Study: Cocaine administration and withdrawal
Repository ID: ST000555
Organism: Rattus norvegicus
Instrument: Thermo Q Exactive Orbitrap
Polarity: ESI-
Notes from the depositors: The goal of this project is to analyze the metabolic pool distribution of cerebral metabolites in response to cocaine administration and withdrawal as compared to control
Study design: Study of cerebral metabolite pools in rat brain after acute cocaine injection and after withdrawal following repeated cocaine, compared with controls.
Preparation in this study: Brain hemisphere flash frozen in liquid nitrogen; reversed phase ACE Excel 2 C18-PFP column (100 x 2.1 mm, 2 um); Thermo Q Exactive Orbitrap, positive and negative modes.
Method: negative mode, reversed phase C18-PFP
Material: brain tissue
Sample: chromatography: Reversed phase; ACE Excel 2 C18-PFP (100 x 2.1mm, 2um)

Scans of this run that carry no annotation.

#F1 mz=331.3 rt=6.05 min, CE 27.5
286.2(15)  313.3(999)
314.3(233)  331.3(45)

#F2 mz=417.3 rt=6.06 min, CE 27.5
325.2(425)  343.3(999)

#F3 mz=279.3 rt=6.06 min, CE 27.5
97.0(12)  207.2(16)
223.1(11)  234.2(54)
235.1(14)  243.2(20)
250.4(10)  259.1(29)
261.2(999)  262.3(176)
265.3(11)  276.1(16)
277.3(11)  279.3(42)

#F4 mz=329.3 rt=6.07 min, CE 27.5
231.2(78)  251.3(26)
285.2(999)  286.3(117)
310.1(12)  311.3(222)
312.3(47)

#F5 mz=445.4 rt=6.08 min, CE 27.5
191.0(103)  295.2(44)
296.3(11)  313.3(999)
314.3(228)  331.3(34)
415.3(314)  416.4(105)
427.3(109)  428.4(35)

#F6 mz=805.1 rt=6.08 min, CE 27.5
476.3(98)  498.3(38)
499.4(35)  500.7(49)
534.6(62)  584.5(96)
656.3(392)  657.4(132)
671.5(154)  672.5(46)
681.6(182)  682.4(906)
683.5(496)  713.6(103)
714.7(53)  715.8(44)
725.9(36)  726.6(124)
727.4(62)  741.5(999)
742.5(518)  753.6(89)

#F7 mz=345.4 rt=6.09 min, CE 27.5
313.4(999)  314.3(152)
331.3(36)

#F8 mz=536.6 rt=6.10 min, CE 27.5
181.1(41)  207.1(212)
208.2(29)  242.1(24)
283.3(47)  293.3(158)
294.3(32)  308.3(64)
310.4(464)  311.4(663)
312.3(117)  336.4(999)
337.5(214)  352.4(225)
353.4(63)  488.6(153)
489.7(51)  504.5(412)
505.7(200)  506.6(960)
507.6(369)  518.6(66)

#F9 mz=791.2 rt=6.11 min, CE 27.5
281.3(13)  317.4(19)
486.7(13)  616.4(11)
644.7(31)  657.5(16)
659.6(21)  699.6(999)
700.7(524)  701.7(187)
715.9(17)  728.6(11)
740.7(21)  773.7(34)
774.6(12)  775.5(15)

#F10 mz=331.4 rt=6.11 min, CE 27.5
313.3(999)  314.3(176)
331.2(33)

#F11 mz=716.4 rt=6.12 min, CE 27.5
253.2(15)  255.2(333)
256.4(26)  281.2(999)
282.3(89)  434.4(17)
452.3(148)  478.2(22)
627.7(86)

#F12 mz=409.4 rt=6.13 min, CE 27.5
335.3(999)  336.3(235)
349.4(44)  351.4(11)
352.2(40)  353.2(20)
391.3(120)  392.4(29)
394.4(22)

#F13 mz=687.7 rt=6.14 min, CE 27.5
279.7(99)  281.2(350)
285.2(138)  303.2(132)
304.2(108)  305.4(90)
308.9(89)  338.5(157)
339.4(101)  365.2(999)
393.3(814)  406.6(87)
450.5(89)  526.6(133)
626.5(452)  627.5(311)
644.7(165)  645.7(178)
655.6(125)  658.5(116)
669.7(287)  687.5(205)

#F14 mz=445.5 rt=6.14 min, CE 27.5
177.2(16)  191.0(103)
192.2(14)  295.3(44)
296.4(11)  313.3(999)
314.3(211)  331.3(28)
415.4(315)  416.4(120)
427.4(118)  428.4(47)

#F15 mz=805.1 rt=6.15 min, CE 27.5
253.2(70)  389.2(139)
476.3(82)  500.0(63)
551.4(157)  656.4(319)
657.2(269)  671.7(219)
672.6(125)  681.8(284)
682.5(831)  683.5(649)
684.6(103)  714.4(122)
726.5(113)  741.4(999)
742.5(517)  749.2(67)
752.6(137)  753.7(122)
785.4(77)  786.5(119)

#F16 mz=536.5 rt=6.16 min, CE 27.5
181.2(47)  207.2(166)
208.0(22)  242.2(28)
282.4(23)  293.3(139)
294.2(26)  308.5(58)
310.3(498)  311.4(588)
312.4(107)  336.3(999)
337.4(221)  352.4(249)
353.4(59)  488.5(160)
489.7(56)  504.5(402)
505.8(210)  506.5(912)
507.5(341)  518.6(77)

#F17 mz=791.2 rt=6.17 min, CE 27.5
281.2(12)  317.3(33)
343.3(10)  487.4(10)
490.4(11)  644.6(49)
657.6(17)  699.7(999)
700.7(512)  701.6(164)
715.6(31)  773.8(31)

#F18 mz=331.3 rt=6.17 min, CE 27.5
313.3(999)  314.2(169)
331.3(34)

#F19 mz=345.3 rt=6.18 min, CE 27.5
313.3(999)  314.3(140)
331.3(36)

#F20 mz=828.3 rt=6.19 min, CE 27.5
503.1(47)  506.8(49)
627.4(61)  644.1(46)
659.7(44)  664.9(45)
680.7(91)  681.4(103)
705.7(43)  707.4(488)
708.5(159)  738.4(47)
751.7(84)  752.7(63)
764.7(79)  765.5(229)
766.5(999)  768.6(62)
776.7(153)  777.7(68)
783.4(59)  810.6(37)

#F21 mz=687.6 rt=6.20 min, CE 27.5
281.3(167)  282.3(127)
285.4(111)  308.2(115)
311.4(60)  339.5(94)
347.4(54)  365.3(999)
366.2(179)  393.4(310)
394.1(84)  420.6(45)
450.3(188)  503.3(64)
526.7(80)  626.5(559)
627.6(240)  644.5(348)
645.4(121)  658.4(136)
660.4(49)  669.8(143)

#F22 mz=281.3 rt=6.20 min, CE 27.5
83.2(37)  84.0(22)
94.9(18)  111.0(20)
121.0(19)  125.3(28)
141.0(33)  183.8(41)
209.0(31)  221.2(26)
225.3(29)  234.1(19)
236.1(15)  246.6(29)
248.2(19)  253.3(39)
262.3(304)  263.3(999)
264.2(96)  267.1(17)
278.4(45)  281.3(889)

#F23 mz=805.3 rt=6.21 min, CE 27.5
443.4(140)  619.3(166)
641.9(150)  644.6(414)
669.5(180)  671.6(985)
673.7(328)  681.9(247)
682.6(450)  683.5(974)
713.5(576)  714.9(141)
715.7(270)  725.8(132)
741.8(314)  742.5(999)
744.5(135)  752.5(155)
753.6(156)  759.7(143)
772.4(136)  787.6(297)

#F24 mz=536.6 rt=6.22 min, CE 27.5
181.1(46)  207.1(217)
208.3(33)  283.4(42)
293.3(164)  294.4(28)
308.4(45)  310.3(502)
311.3(652)  312.4(104)
336.3(977)  337.3(202)
352.3(203)  353.5(34)
403.3(39)  488.5(150)
489.5(45)  504.4(356)
505.6(163)  506.5(999)
507.5(352)  518.5(50)

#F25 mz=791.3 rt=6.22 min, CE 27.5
281.3(55)  303.4(15)
317.3(34)  318.2(16)
329.6(19)  487.1(12)
490.3(11)  491.4(11)
644.5(357)  657.5(23)
670.6(31)  699.7(999)
700.7(495)  701.7(180)
707.3(12)  715.6(43)
729.5(12)  760.7(12)
773.6(36)  774.7(19)

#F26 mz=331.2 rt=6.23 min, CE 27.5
313.3(999)  314.3(234)
331.3(49)

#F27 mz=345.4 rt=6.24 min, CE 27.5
313.2(999)  314.2(229)
331.2(45)  332.4(12)

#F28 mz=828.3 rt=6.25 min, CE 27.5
285.4(26)  506.7(54)
525.3(31)  643.8(32)
649.3(25)  681.4(353)
707.4(562)  708.4(122)
751.4(127)  752.5(50)
755.6(26)  759.1(24)
765.5(272)  766.6(999)
768.5(30)  777.7(25)
782.8(49)  785.8(27)
789.1(21)  795.0(23)
801.6(37)  809.4(47)

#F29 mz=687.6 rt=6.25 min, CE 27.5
308.4(649)  365.2(473)
366.3(67)  383.1(94)
393.4(307)  422.1(81)
423.3(76)  424.2(75)
450.2(999)  478.5(65)
516.6(68)  546.5(123)
613.8(79)  620.0(84)
626.5(273)  627.7(202)
642.2(84)  643.3(66)
644.7(241)  658.4(391)
665.9(84)  668.0(78)

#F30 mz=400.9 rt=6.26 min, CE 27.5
294.9(950)  295.9(40)
401.0(999)

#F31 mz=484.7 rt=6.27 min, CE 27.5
378.9(29)  380.1(14)
400.8(25)  416.8(10)
440.9(999)  441.8(27)
458.9(28)  463.0(30)
463.9(12)  466.0(10)
466.9(13)  485.0(10)

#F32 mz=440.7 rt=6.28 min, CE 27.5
198.8(11)  335.0(108)
365.3(11)  378.6(317)
385.1(19)  396.0(22)
397.1(39)  400.8(999)
402.0(31)  418.8(13)
421.9(15)  423.2(16)
430.9(17)

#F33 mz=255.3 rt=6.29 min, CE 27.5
120.9(66)  150.1(90)
154.9(12)  165.1(92)
166.1(38)  171.0(80)
181.9(21)  183.8(22)
193.0(51)  211.1(430)
212.1(130)  218.9(123)
223.0(342)  225.0(114)
227.2(40)  236.1(121)
237.2(347)  238.0(94)
240.0(15)  241.1(35)
255.2(999)

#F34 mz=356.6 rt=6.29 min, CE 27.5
188.9(95)  203.1(38)
206.8(42)  241.5(35)
267.1(21)  292.9(36)
294.9(999)  297.0(34)
307.6(44)  309.3(24)
310.0(34)  310.9(180)
312.1(305)  312.8(361)
323.9(47)  326.1(43)
329.1(51)  335.0(46)
338.1(50)  339.1(28)
341.1(35)  342.2(28)

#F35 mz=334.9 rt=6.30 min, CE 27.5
294.9(999)  295.9(39)

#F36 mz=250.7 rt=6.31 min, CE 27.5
100.7(109)  138.0(26)
149.1(70)  151.8(37)
175.0(34)  179.1(41)
189.0(450)  193.3(72)
205.0(108)  205.9(125)
206.6(999)  207.9(42)
210.0(27)  218.3(70)
219.6(55)  220.4(64)
223.0(122)  232.3(89)
233.2(117)  234.2(106)
235.1(71)  240.8(31)

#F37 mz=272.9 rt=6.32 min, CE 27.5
213.3(11)  228.4(28)
229.0(999)  255.0(11)

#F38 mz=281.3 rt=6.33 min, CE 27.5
120.8(18)  187.1(12)
192.8(24)  205.1(27)
221.4(33)  223.0(12)
236.9(999)  238.0(28)
243.3(13)  244.0(11)
250.1(19)  253.5(33)
255.1(66)  259.0(17)
262.3(75)  263.1(270)
264.2(99)  272.1(45)
275.2(23)  281.3(92)

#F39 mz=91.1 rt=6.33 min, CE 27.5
59.0(29)  70.9(78)
89.0(20)  91.0(999)

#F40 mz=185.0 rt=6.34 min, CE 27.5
71.3(31)  87.0(98)
89.0(831)  97.0(247)
102.7(198)  109.0(134)
113.0(90)  115.0(128)
115.9(40)  122.8(68)
124.9(194)  126.0(113)
139.1(55)  140.4(400)
141.1(999)  147.2(28)
149.2(137)  153.3(202)
157.1(32)  166.2(116)
166.9(577)  185.1(892)

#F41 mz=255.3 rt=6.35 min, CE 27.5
155.1(14)  193.1(13)
209.2(17)  210.0(12)
211.0(70)  212.2(11)
222.9(48)  226.1(23)
236.8(999)  238.0(102)
255.2(330)

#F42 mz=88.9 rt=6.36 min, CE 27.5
88.9(999)

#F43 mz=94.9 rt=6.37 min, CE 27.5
50.9(4)  65.0(1)
76.9(2)  94.9(999)

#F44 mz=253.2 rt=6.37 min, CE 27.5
125.0(17)  142.8(45)
152.8(41)  157.1(32)
165.2(30)  181.9(16)
186.1(17)  189.1(16)
190.3(24)  191.2(21)
192.4(36)  209.1(82)
220.0(26)  221.0(36)
222.9(28)  234.2(184)
234.9(999)  235.9(183)
243.8(53)  244.4(24)
246.5(24)  253.2(348)

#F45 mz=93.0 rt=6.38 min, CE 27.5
92.9(999)

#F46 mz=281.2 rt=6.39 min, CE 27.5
180.2(34)  207.4(65)
218.0(40)  219.3(23)
223.2(79)  224.2(73)
236.9(999)  238.1(90)
240.9(70)  245.7(52)
248.9(122)  258.8(120)
260.0(290)  261.8(214)
263.0(460)  264.2(59)
266.3(23)  267.1(71)
268.6(67)  269.9(38)
271.1(236)  271.9(533)

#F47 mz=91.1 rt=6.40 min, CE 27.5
59.0(56)  70.8(80)
89.2(30)  91.0(999)

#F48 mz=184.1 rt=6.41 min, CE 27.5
56.8(47)  69.0(86)
71.0(41)  89.0(639)
100.9(160)  109.0(35)
113.9(44)  114.8(37)
139.1(999)  140.0(280)
141.2(355)  142.9(36)
148.0(39)  149.0(60)
150.9(86)  153.1(135)
155.1(227)  161.8(73)
164.9(490)  166.1(205)
167.1(32)  169.2(38)

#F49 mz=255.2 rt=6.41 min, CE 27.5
211.0(31)  226.1(14)
235.8(90)  236.8(999)
238.0(73)  239.5(14)
245.6(42)  246.7(29)
249.1(12)  255.0(196)

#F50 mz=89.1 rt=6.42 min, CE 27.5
88.9(999)

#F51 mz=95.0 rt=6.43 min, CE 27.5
94.9(999)

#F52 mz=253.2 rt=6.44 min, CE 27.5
136.8(14)  161.2(28)
221.5(15)  223.3(13)
227.0(18)  232.9(38)
234.2(185)  235.0(999)
235.9(93)  237.1(11)
239.5(67)  243.4(17)
244.3(20)  253.1(141)

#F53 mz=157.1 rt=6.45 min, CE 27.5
98.9(7)  101.0(10)
111.0(29)  113.1(57)
116.1(11)  125.1(13)
129.1(16)  130.1(8)
138.9(76)  140.0(10)
147.0(6)  157.1(999)

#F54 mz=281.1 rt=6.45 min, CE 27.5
139.0(59)  153.9(131)
167.4(124)  221.2(61)
224.0(48)  235.0(83)
237.0(709)  238.1(142)
239.0(158)  249.0(35)
257.9(41)  259.2(262)
260.9(56)  261.9(339)
263.0(999)  263.9(262)
268.0(155)  271.4(447)
272.2(624)  273.0(86)
278.9(122)  281.3(225)

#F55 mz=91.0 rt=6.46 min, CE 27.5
59.0(53)  70.9(68)
88.8(25)  91.0(999)

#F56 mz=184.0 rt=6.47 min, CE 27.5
56.9(94)  72.5(134)
89.1(541)  91.9(136)
101.0(123)  109.0(102)
110.9(69)  113.1(166)
121.0(284)  125.1(50)
126.2(49)  136.9(108)
139.0(999)  140.1(201)
141.1(113)  152.9(80)
155.1(334)  156.9(96)
161.1(85)  162.6(45)
165.0(425)  166.1(212)

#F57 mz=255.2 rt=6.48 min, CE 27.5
192.2(15)  193.3(22)
194.2(19)  210.8(36)
222.9(10)  233.1(22)
234.7(11)  236.2(158)
236.9(999)  238.0(43)
244.9(20)  245.9(49)
246.8(79)  255.1(299)

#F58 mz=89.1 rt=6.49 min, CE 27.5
88.2(92)  89.0(999)

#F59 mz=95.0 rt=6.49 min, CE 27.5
93.9(49)  95.0(999)

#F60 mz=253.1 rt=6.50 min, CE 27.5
137.0(12)  143.1(10)
148.8(10)  209.1(72)
210.1(15)  221.1(11)
223.1(11)  223.9(13)
226.1(17)  230.7(32)
231.6(14)  233.8(167)
234.9(999)  236.1(85)
239.1(28)  240.3(24)
243.7(156)  244.5(22)
252.9(289)

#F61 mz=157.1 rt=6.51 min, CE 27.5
111.0(37)  113.1(74)
128.2(11)  129.0(17)
138.0(49)  139.1(96)
146.9(8)  157.2(999)

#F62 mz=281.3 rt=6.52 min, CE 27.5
175.0(28)  201.0(89)
222.2(46)  223.1(28)
225.2(52)  236.1(249)
237.1(298)  245.3(59)
250.1(74)  253.2(164)
258.0(87)  259.9(205)
261.8(53)  263.0(999)
264.0(127)  265.8(65)
268.0(275)  269.3(48)
271.7(739)  272.8(372)
273.4(28)  281.4(125)

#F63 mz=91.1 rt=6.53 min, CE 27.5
58.9(59)  71.0(62)
89.0(37)  90.9(999)
